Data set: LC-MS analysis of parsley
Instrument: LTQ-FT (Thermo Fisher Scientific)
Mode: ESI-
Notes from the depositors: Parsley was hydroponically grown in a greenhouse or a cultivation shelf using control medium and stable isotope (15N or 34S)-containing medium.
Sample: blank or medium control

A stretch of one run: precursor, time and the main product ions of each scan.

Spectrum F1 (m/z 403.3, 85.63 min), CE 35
148.9 (0.058)
334.8 (0.061)
339.3 (0.712)
344.9 (0.082)
357.2 (0.940)
357.9 (0.067)
367.3 (0.076)
383.0 (0.062)
385.3 (1.000)
387.6 (0.283)

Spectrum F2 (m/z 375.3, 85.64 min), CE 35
165.2 (0.035)
199.3 (0.038)
285.2 (0.040)
339.3 (0.145)
341.2 (0.055)
343.4 (0.307)
355.3 (0.066)
357.3 (1.000)
359.2 (0.085)
375.0 (0.037)

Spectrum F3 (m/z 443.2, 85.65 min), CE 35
189.3 (0.157)
251.2 (0.170)
253.4 (0.134)
259.5 (0.117)
353.3 (0.444)
387.4 (1.000)
389.3 (0.225)
397.1 (0.199)
425.2 (0.437)
426.1 (0.112)

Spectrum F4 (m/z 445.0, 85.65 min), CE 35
327.2 (0.032)
381.1 (1.000)
399.2 (0.035)
407.3 (0.038)
409.6 (0.063)
427.2 (0.053)

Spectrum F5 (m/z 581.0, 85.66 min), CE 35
219.0 (0.359)
269.2 (0.247)
331.0 (0.463)
381.1 (1.000)
431.1 (0.378)
535.1 (0.764)
536.2 (0.617)
537.3 (0.253)
545.1 (0.287)
562.7 (0.477)

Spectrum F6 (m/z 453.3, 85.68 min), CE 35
407.4 (1.000)
435.0 (0.051)

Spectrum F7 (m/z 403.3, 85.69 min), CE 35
291.1 (0.073)
339.3 (0.947)
356.7 (0.708)
357.3 (0.575)
359.1 (0.281)
367.4 (0.073)
372.5 (0.112)
385.0 (1.000)
385.7 (0.157)
387.4 (0.583)

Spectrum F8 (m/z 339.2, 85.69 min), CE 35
183.2 (0.038)
295.1 (0.073)
321.3 (1.000)
322.0 (0.068)
323.3 (0.128)

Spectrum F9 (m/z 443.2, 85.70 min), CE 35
261.1 (0.112)
291.6 (0.139)
335.4 (0.155)
337.5 (0.188)
353.3 (0.152)
387.5 (1.000)
389.3 (0.225)
397.1 (0.462)
407.1 (0.180)
425.3 (0.442)

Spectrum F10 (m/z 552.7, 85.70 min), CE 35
203.8 (0.116)
221.9 (1.000)
454.3 (0.107)
456.2 (0.696)
457.5 (0.146)
484.8 (0.147)
506.3 (0.243)
507.3 (0.155)
516.2 (0.100)
534.5 (0.220)

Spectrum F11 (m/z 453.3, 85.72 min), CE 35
407.3 (1.000)
435.1 (0.071)

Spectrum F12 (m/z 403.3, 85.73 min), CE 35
151.1 (0.062)
164.2 (0.058)
247.2 (0.063)
323.6 (0.072)
339.3 (0.919)
353.3 (0.125)
357.1 (1.000)
359.2 (0.121)
385.3 (0.835)
387.5 (0.338)
